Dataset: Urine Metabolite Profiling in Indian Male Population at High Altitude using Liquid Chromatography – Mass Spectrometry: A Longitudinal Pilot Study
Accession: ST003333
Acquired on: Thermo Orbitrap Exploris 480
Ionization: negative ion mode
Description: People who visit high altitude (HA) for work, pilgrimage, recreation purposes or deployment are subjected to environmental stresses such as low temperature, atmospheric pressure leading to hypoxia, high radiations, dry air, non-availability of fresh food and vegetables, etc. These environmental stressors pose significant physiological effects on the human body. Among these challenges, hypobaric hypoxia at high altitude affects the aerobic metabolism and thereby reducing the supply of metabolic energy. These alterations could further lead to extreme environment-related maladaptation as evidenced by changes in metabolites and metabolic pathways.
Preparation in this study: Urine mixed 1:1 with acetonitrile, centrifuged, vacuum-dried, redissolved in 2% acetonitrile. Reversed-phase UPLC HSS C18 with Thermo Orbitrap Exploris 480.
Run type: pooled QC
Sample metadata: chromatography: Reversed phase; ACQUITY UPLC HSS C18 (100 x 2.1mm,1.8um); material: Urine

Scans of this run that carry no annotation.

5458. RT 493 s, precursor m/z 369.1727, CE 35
m/e | I (%)
--- | ---
96.9598 | 8
369.1731 | 100

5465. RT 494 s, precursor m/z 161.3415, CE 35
m/e | I (%)
--- | ---
56.0194 | 41
57.0346 | 46
59.0136 | 50
68.9015 | 50
86.0124 | 43
99.0448 | 100
105.9831 | 43

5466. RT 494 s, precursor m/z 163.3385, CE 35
m/e | I (%)
--- | ---
59.0136 | 43
71.0160 | 31
109.0597 | 35
119.0498 | 40
120.0450 | 100
124.9360 | 33
135.8430 | 31

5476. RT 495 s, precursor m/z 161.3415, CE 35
m/e | I (%)
--- | ---
59.0136 | 98
71.0135 | 68
99.0447 | 77
101.0241 | 100
137.0923 | 61
159.1257 | 69

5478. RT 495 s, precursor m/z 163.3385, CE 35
m/e | I (%)
--- | ---
82.9026 | 53
119.0501 | 100
120.0452 | 82

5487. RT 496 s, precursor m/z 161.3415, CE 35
m/e | I (%)
--- | ---
57.0345 | 53
59.0137 | 100
99.0448 | 56
101.0242 | 55

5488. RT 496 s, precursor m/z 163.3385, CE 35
m/e | I (%)
--- | ---
119.0499 | 100
120.0452 | 63
136.0401 | 45

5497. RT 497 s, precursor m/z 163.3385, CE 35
m/e | I (%)
--- | ---
59.0138 | 60
119.0499 | 100
120.0453 | 67
136.0408 | 62

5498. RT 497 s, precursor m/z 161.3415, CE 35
m/e | I (%)
--- | ---
59.0137 | 100
73.0293 | 61
95.8832 | 58
99.0449 | 82
101.0239 | 73
159.2038 | 51

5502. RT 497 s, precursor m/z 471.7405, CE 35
m/e | I (%)
--- | ---
85.0296 | 8
96.9598 | 100
113.0242 | 8

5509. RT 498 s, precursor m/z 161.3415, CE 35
m/e | I (%)
--- | ---
57.0342 | 40
59.0138 | 100
99.0450 | 81

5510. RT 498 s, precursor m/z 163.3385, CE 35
m/e | I (%)
--- | ---
59.0137 | 50
119.0499 | 96
120.0453 | 100
